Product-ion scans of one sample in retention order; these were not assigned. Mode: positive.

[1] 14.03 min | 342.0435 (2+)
strong (>30%): 50.5095 71.0371 73.0341 84.3525 86.0964 86.6504 90.2285 91.2948 91.3007 107.1435 131.0686 132.7433 141.3925 189.1054 211.2109 223.2279 308.8554 362.2053

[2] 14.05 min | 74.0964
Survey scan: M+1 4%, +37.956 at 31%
strong (>30%): 74.0964
weak (<5%): 74.0601

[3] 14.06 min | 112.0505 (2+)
strong (>30%): 112.0505
medium (5-30%): 95.0240
weak (<5%): 69.0448 94.0400

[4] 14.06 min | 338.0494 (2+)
strong (>30%): 71.0371
medium (5-30%): 62.1143 64.5409 66.6159 68.9190 71.1824 85.3051 100.6794 179.0405 182.0811 183.0849 214.2882 217.3325 266.1991 288.8256 317.3896 344.3228 361.4736

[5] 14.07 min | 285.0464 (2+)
strong (>30%): 57.0702 69.0700 71.0371 83.0855 95.0856 97.1012 109.1013
medium (5-30%): 67.0544 71.0492 81.0699 91.6226 99.0805 112.0507 135.1168 137.0654 137.1324 149.1329 267.2102

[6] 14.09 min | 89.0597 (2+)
strong (>30%): 89.0597
medium (5-30%): 72.0445 72.0809 72.9373 87.0041
weak (<5%): 55.6877 57.5389 57.7441 58.0291 71.0685 71.7246 72.5198 77.9988 80.9833 90.9479 93.0299 94.9525

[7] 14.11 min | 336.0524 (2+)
strong (>30%): 71.0372 86.0965 120.0809 136.0759
medium (5-30%): 61.2079 72.0807 78.1290 91.6215 91.6240 121.0286 128.1453 130.0654 153.9328 177.0438 213.5785 229.9613 240.0302 357.7291

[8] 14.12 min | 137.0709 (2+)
strong (>30%): 137.0710
weak (<5%): 94.0399 94.0651 109.0761 110.0349 110.0601 119.0352

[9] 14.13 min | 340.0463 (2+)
strong (>30%): 71.0371 73.0341 130.0651
medium (5-30%): 72.6690 87.2667 107.1001 114.2527 119.4034 120.0809 130.8690 135.8647 145.3497 177.0440 179.0403 216.6001 220.2427 249.6624 282.3434

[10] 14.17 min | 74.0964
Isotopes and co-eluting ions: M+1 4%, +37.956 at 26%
strong (>30%): 74.0964
weak (<5%): 74.0601

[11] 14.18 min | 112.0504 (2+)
strong (>30%): 112.0505
medium (5-30%): 95.0240
weak (<5%): 69.0448 94.0399

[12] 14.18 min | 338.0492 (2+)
strong (>30%): 71.0371 130.0652 182.0811 183.0847
medium (5-30%): 73.0342 80.9479 91.6218 138.4671 154.0867 155.0894 177.0433 182.7088 198.5818 210.0502 225.4117 235.0388 283.6968 288.4893

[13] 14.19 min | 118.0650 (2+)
strong (>30%): 118.0651
medium (5-30%): 76.9279 86.0964 95.0491 101.1199 105.0448
weak (<5%): 55.0546 58.0654 59.0732 72.0808 77.0385 91.0542 100.1120

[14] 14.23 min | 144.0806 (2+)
strong (>30%): 103.0542 144.0808
weak (<5%): 72.0808 98.0601 117.0698

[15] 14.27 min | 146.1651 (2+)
strong (>30%): 72.0808 118.0651
medium (5-30%): 58.0654 75.0917 112.1121 129.1386 146.1652

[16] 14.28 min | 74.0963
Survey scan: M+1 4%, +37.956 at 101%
strong (>30%): 74.0964
weak (<5%): 74.0601

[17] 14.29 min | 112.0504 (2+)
strong (>30%): 112.0505
medium (5-30%): 95.0240
weak (<5%): 69.0448 94.0400

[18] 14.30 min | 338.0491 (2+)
strong (>30%): 71.0371 80.9479 130.0651 182.0816 183.0851 210.0499
medium (5-30%): 73.0341 82.9449 120.0809 128.5724 154.0865 155.0898 157.6890 208.1608 211.1283 245.7930 266.3488 313.8847

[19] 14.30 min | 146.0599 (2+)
strong (>30%): 72.0808 118.0651
medium (5-30%): 58.0654 75.0917 112.1121 129.1386 146.0600

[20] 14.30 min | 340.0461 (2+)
strong (>30%): 71.0371 73.0341 130.0651
medium (5-30%): 80.9479 82.9449 84.5177 100.1398 107.7736 115.9911 120.0809 139.5327 143.0727 156.0943 160.6017 166.0866 179.0409 210.0509 296.0314

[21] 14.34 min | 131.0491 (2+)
strong (>30%): 103.0542
medium (5-30%): 114.0914
weak (<5%): 131.0492

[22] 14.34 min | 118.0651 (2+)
strong (>30%): 118.0651
medium (5-30%): 76.9279 77.0385 95.0491 105.0447
weak (<5%): 58.0654 59.0732 72.0808 86.0963 91.0542 100.1120

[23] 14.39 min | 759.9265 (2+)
strong (>30%): 264.2680
medium (5-30%): 121.0283 126.0549 138.0549 144.0654 167.0338 168.0654 186.0760 197.0444 204.0865 252.2681 265.2714 274.0916 282.2785

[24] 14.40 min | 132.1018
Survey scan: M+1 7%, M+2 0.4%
strong (>30%): 86.0964

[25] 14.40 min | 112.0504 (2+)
strong (>30%): 112.0505
medium (5-30%): 95.0239
weak (<5%): 69.0448 94.0399

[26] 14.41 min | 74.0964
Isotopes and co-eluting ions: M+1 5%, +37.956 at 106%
strong (>30%): 74.0964
weak (<5%): 74.0601

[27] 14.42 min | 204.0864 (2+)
strong (>30%): 84.0444 126.0550 138.0550 144.0656
medium (5-30%): 60.0446 96.0444 97.0284 98.0600 109.0284 127.0390 168.0656 186.0760
weak (<5%): 108.0443

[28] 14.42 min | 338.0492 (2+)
strong (>30%): 71.0370 182.0814 183.0847
medium (5-30%): 73.0341 124.3221 130.0653 140.3537 154.0866 155.0901 177.0438 177.1150 186.6032 209.8825 227.4928 237.7012 256.2357 256.3571 258.1570

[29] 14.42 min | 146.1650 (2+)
strong (>30%): 72.0808
medium (5-30%): 58.0654 75.0917 112.1121 118.0651 129.1386 146.1652

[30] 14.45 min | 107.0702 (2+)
strong (>30%): 79.0542 89.0597
medium (5-30%): 95.0492

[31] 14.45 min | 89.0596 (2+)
strong (>30%): 72.0808 87.0040 89.0597
medium (5-30%): 55.0545 58.0654 72.0444 72.9371 90.9477 108.9583
weak (<5%): 71.0686 74.0398 86.0209 96.0093 109.7156

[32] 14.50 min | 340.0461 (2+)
strong (>30%): 66.3206 71.0371 73.0341 85.5829 89.8478 91.6210 91.6234 92.4826 103.5044 108.6660 113.6269 131.3665 132.6866 132.6926 162.1898 219.3098 225.8656 236.7929

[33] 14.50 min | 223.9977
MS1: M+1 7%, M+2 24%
strong (>30%): 86.0964
weak (<5%): 223.9980

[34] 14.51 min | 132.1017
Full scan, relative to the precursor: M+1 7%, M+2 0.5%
strong (>30%): 86.0964

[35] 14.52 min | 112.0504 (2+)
strong (>30%): 112.0505
medium (5-30%): 95.0239
weak (<5%): 69.0448 94.0400

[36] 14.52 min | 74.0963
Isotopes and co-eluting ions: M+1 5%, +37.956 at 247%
strong (>30%): 74.0964
weak (<5%): 74.0600

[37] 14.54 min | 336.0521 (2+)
strong (>30%): 112.8957 114.8928
medium (5-30%): 71.0370 204.0849
weak (<5%): 203.0817

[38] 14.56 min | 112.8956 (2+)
strong (>30%): 112.8957
medium (5-30%): 70.0652 96.0273 96.0808
weak (<5%): 58.0654 69.0336 70.0480 71.9403 72.0807 95.0433

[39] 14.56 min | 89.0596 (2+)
strong (>30%): 87.0041 89.0597
medium (5-30%): 72.0808 72.9371 74.9976 75.4960 90.9477 99.9480 108.9583
weak (<5%): 55.0545 71.0684 72.0444 74.2953 77.8696 77.9986 86.5057 91.6224 96.0092

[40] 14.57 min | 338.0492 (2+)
strong (>30%): 112.8957 114.8930
medium (5-30%): 71.0371 116.8911

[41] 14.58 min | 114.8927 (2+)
strong (>30%): 114.8930
weak (<5%): 59.0494 71.0491 72.0807 86.0838

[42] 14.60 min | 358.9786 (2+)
strong (>30%): 91.9664
medium (5-30%): 55.9900 56.9740 93.9634

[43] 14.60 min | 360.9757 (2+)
strong (>30%): 91.9663 93.9634 129.0182
medium (5-30%): 55.9900 157.0132 185.0807
weak (<5%): 56.9740 57.9881

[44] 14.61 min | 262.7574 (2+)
strong (>30%): 112.8957 114.8930
medium (5-30%): 70.0652

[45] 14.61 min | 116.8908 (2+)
strong (>30%): 116.8909
medium (5-30%): 72.0444
weak (<5%): 57.9350 58.0653 59.0494 72.0807 73.0841 74.9308 100.1120

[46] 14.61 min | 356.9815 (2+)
strong (>30%): 91.9663
medium (5-30%): 55.9900 56.9740 112.8958

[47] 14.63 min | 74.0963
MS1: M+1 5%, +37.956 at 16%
strong (>30%): 74.0964
weak (<5%): 74.0601

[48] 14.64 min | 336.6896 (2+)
strong (>30%): 112.8957 114.8931

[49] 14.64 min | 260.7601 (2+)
strong (>30%): 112.8957

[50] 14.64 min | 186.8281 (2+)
strong (>30%): 112.8957
medium (5-30%): 88.0215

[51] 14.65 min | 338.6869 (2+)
strong (>30%): 112.8957 114.8931
medium (5-30%): 116.8909

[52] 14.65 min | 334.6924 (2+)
strong (>30%): 112.8957

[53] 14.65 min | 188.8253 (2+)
strong (>30%): 112.8957 114.8930

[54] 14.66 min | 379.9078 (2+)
strong (>30%): 112.8957
medium (5-30%): 114.8930

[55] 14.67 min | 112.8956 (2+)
strong (>30%): 112.8957
weak (<5%): 52.4980 70.0651 84.3141

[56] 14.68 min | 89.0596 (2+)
strong (>30%): 87.0041 89.0597
medium (5-30%): 72.0444 72.9371 74.9976 90.9478 108.9583
weak (<5%): 72.0808 75.4960 76.6871 77.9985 84.0029 84.5013 91.6925 96.0093

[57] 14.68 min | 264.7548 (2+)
strong (>30%): 112.8957 114.8931
medium (5-30%): 86.0964 116.8909 122.0713
weak (<5%): 144.0478 223.9981 242.0086

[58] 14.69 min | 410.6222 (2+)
strong (>30%): 112.8957
medium (5-30%): 114.8930

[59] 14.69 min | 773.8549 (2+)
strong (>30%): 186.8282 239.8312 241.8285
medium (5-30%): 188.8255 243.8257 292.8342 294.8314
weak (<5%): 112.8954

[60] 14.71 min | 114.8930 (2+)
strong (>30%): 114.8931
weak (<5%): 54.0059 66.2670 69.0700 70.4710 70.7683 74.8761 78.4783 80.0846 85.4471 87.1933 91.3774 93.0850 95.7641 96.7501 97.4887 103.9027 117.2730

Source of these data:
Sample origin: Mus musculus
Acquired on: Thermo Exactive Plus Orbitrap
Sample: treatment: LPS; genotype: wild type; method: HILIC, positive mode; material: bone marrow-derived macrophages; time: 9 h; chromatography: HILIC; XBridge BEH Amide (150 x 2.1mm, 2.5um)
Project: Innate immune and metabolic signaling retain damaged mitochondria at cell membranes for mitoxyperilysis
